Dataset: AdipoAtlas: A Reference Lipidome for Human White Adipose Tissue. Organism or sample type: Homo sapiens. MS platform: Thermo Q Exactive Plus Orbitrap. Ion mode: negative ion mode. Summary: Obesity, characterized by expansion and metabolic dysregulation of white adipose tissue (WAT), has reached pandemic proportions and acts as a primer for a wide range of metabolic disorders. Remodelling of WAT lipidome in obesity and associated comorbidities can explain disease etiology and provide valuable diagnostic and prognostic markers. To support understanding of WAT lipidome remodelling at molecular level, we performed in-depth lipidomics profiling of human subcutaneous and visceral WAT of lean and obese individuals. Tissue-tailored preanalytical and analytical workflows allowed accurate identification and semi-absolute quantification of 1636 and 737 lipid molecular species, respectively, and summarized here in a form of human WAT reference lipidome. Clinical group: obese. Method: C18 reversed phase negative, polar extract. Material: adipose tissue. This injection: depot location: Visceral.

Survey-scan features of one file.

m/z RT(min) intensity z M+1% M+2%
742.539 18.03 4.6e5 1 43 7
922.579 18.03 3.5e5 1 56 15
880.607 18.03 2.0e5 1 58 16
736.528 18.03 1.9e5 1 52 13
940.550 18.03 1.6e5 1 51 17
990.566 18.03 7.9e4 1 53 15
784.511 18.03 6.2e4 1 46 17
226.966 18.03 6.1e4 - - -
853.644 18.03 5.6e4 1 61 -
772.594 18.03 4.7e4 1 50 17
1008.538 18.03 4.6e4 1 41 -
810.527 18.03 4.1e4 - - -
100.905 18.04 1.2e5 - - -
132.868 18.06 9.7e5 - - -
206.972 18.07 2.4e5 - - -
226.966 18.07 7.5e4 - - -
139.007 18.09 1.8e5 - - -
857.610 18.10 7.8e4 1 38 -
226.966 18.13 8.5e4 - - -
835.530 18.13 7.7e4 - - -
834.526 18.16 1.7e5 - - -
798.565 18.16 1.2e5 1 49 -
628.552 18.16 1.1e5 1 39 10
226.966 18.16 9.2e4 - - -
820.563 18.16 8.6e4 1 56 -
902.514 18.16 4.6e4 1 51 -
789.612 18.16 4.1e4 - - -
899.582 18.16 4.0e5 - - -
596.526 18.16 1.3e5 - - -
793.579 18.16 7.0e4 1 25 -
960.549 18.16 5.7e4 - - -
800.582 18.16 4.0e4 - - -
206.972 18.20 2.8e5 - - -
597.529 18.21 5.2e4 - - -
770.568 18.23 4.3e4 - - -
898.579 18.24 7.8e5 - - -
206.972 18.24 2.7e5 - - -
178.978 18.26 2.0e5 - - -
226.966 18.26 1.3e5 - - -
792.576 18.27 1.4e5 - - -
134.865 18.29 6.3e5 - - -
776.560 18.30 6.0e4 - - -
750.544 18.31 4.6e5 1 47 14
966.566 18.31 2.4e5 1 59 18
900.585 18.31 1.1e5 - - -
1034.553 18.31 9.5e4 1 54 21
712.528 18.31 6.9e4 1 41 -
818.532 18.31 6.5e4 1 43 -
888.550 18.31 5.3e4 1 50 32
1028.536 18.31 3.9e4 1 67 -
742.539 18.32 7.1e5 - - -
744.545 18.32 7.1e4 1 26 -
160.976 18.34 7.6e4 - - -
774.544 18.36 3.5e5 1 53 -
743.542 18.36 3.3e5 - - -
777.613 18.36 1.8e5 1 43 -
810.526 18.36 9.3e4 1 51 15
160.976 18.37 9.4e4 - - -
622.541 18.37 3.9e4 - - -
134.865 18.40 9.8e5 - - -
655.496 18.41 2.3e5 1 46 10
568.531 18.41 1.7e5 1 39 9
629.480 18.41 1.0e5 1 46 -
654.500 18.41 7.3e4 - - -
620.562 18.41 6.4e4 1 59 -
842.531 18.41 4.8e4 1 52 -
1102.540 18.41 4.0e4 1 51 -
226.966 18.42 3.0e5 - - -
160.976 18.42 9.1e4 - - -
816.576 18.44 8.3e4 1 61 -
134.865 18.45 1.1e6 - - -
160.976 18.46 8.6e4 - - -
239.059 18.46 7.3e4 - - -
313.078 18.47 4.0e4 - - -
333.898 18.47 3.8e4 - - -
160.976 18.49 9.4e4 - - -
584.518 18.51 6.4e4 1 54 -
594.547 18.52 8.1e5 1 41 8
789.612 18.52 1.7e5 1 49 -
857.572 18.52 1.1e5 - - -
924.556 18.52 8.7e4 1 56 -
992.543 18.52 3.9e4 - - -
790.587 18.56 1.6e5 - - -
160.976 18.56 8.9e4 - - -
925.599 18.56 6.6e4 - - -
992.582 18.56 4.7e4 - - -
886.579 18.61 3.8e4 1 61 -
134.865 18.61 1.0e6 - - -
856.607 18.61 7.3e5 1 52 14
762.565 18.61 6.1e5 1 43 10
838.596 18.61 3.3e5 1 46 11
818.592 18.61 2.4e5 1 53 12
856.569 18.61 2.0e5 - - -
924.594 18.61 1.3e5 - - -
830.553 18.61 9.3e4 1 46 -
906.584 18.61 4.7e4 1 76 -
837.506 18.61 4.1e4 - - -
1261.814 18.61 4.1e4 1 91 33
768.555 18.62 1.5e5 1 56 18
792.555 18.62 3.9e4 1 50 -
768.516 18.65 2.2e5 - - -
681.511 18.66 1.9e5 - - -
836.503 18.66 7.4e4 - - -
904.491 18.66 4.0e4 - - -
160.976 18.67 9.0e4 - - -
159.975 18.67 4.0e4 - - -
674.513 18.69 5.0e4 1 43 -
158.975 18.70 3.4e5 - - -
707.527 18.70 9.4e4 1 52 15
769.519 18.70 9.4e4 - - -
682.515 18.70 8.1e4 1 26 -
680.515 18.70 5.3e4 - - -
116.921 18.70 3.8e4 - - -
818.532 18.71 5.8e5 1 51 15
886.519 18.71 2.0e5 1 50 13
100.933 18.71 1.7e5 - - -
954.506 18.71 9.4e4 - - -
815.628 18.71 4.9e4 1 44 -
880.502 18.71 4.3e4 1 62 -
808.503 18.71 3.9e4 1 62 -
844.547 18.72 5.0e4 - - -
1022.494 18.72 4.1e4 1 64 -
776.560 18.73 2.7e5 1 47 -
753.553 18.73 9.1e4 - - -
948.489 18.73 3.9e4 - - -
134.865 18.74 9.5e5 - - -
955.510 18.74 4.7e4 1 34 -
817.616 18.75 7.1e4 - - -
1236.802 18.78 5.4e4 1 45 -
160.976 18.80 8.3e4 - - -
1235.799 18.80 7.8e4 - - -
859.588 18.81 5.1e4 - - -
362.941 18.85 1.5e5 1 16 -
765.584 18.85 1.3e5 - - -
662.573 18.85 1.0e5 - - -
926.572 18.85 4.4e4 1 53 -
883.588 18.85 3.8e4 - - -
288.936 18.85 3.6e4 - - -
452.923 18.86 1.9e5 - - -
368.889 18.86 4.4e4 - - -
317.951 18.86 4.1e4 - - -
374.906 18.87 5.8e4 - - -
134.865 18.88 1.0e6 - - -
158.978 18.88 6.9e5 - - -
294.953 18.88 1.6e5 - - -
238.932 18.88 1.1e5 - - -
858.584 18.88 1.0e5 - - -
514.893 18.88 1.0e5 - - -
164.927 18.88 8.0e4 - - -
104.954 18.88 6.4e4 - - -
844.606 18.88 4.7e4 1 52 -
442.894 18.88 4.5e4 - - -
678.529 18.88 4.2e4 1 51 -
316.948 18.89 6.7e5 - - -
790.597 18.89 5.5e5 1 49 12
814.597 18.89 4.6e5 1 47 -
226.966 18.89 3.3e5 - - -
378.918 18.89 3.1e5 1 7 -
764.581 18.89 2.9e5 - - -
310.931 18.89 2.9e5 1 7 -
600.513 18.89 2.6e5 1 40 30
840.612 18.89 1.7e5 1 50 11
102.957 18.89 1.6e5 - - -
882.623 18.89 1.2e5 1 57 -
129.976 18.89 1.2e5 - - -
520.910 18.89 1.1e5 - - -
627.532 18.89 1.0e5 - - -
882.585 18.89 8.1e4 - - -
770.571 18.89 6.6e4 1 50 -
582.881 18.89 5.8e4 - - -
832.569 18.89 5.8e4 1 46 -
588.898 18.89 5.4e4 - - -
930.506 18.89 4.9e4 1 54 -
663.576 18.89 4.8e4 1 23 -
372.901 18.89 4.2e4 - - -
950.572 18.89 4.0e4 1 58 28
766.588 18.89 3.7e4 - - -
104.021 18.89 3.7e4 - - -
508.876 18.89 3.7e4 - - -
794.532 18.91 2.1e5 - - -
306.919 18.91 1.1e5 - - -
160.976 18.91 1.1e5 - - -
186.929 18.91 9.0e4 - - -
254.917 18.91 8.5e4 - - -
249.964 18.91 4.3e4 - - -
446.906 18.92 1.5e5 - - -
232.915 18.92 4.3e4 - - -
384.935 18.93 2.7e5 - - -
146.961 18.93 1.6e5 - - -
322.904 18.94 4.5e4 - - -
164.947 18.94 3.9e4 - - -
862.519 18.95 1.0e5 - - -
795.535 18.95 1.0e5 - - -
134.866 18.96 2.9e5 - - -
440.889 18.96 3.9e4 - - -
134.865 18.99 9.8e5 - - -
160.976 18.99 9.3e4 - - -
628.524 18.99 4.4e4 1 40 -
636.557 18.99 9.5e5 1 40 9
688.588 18.99 1.9e5 1 43 -
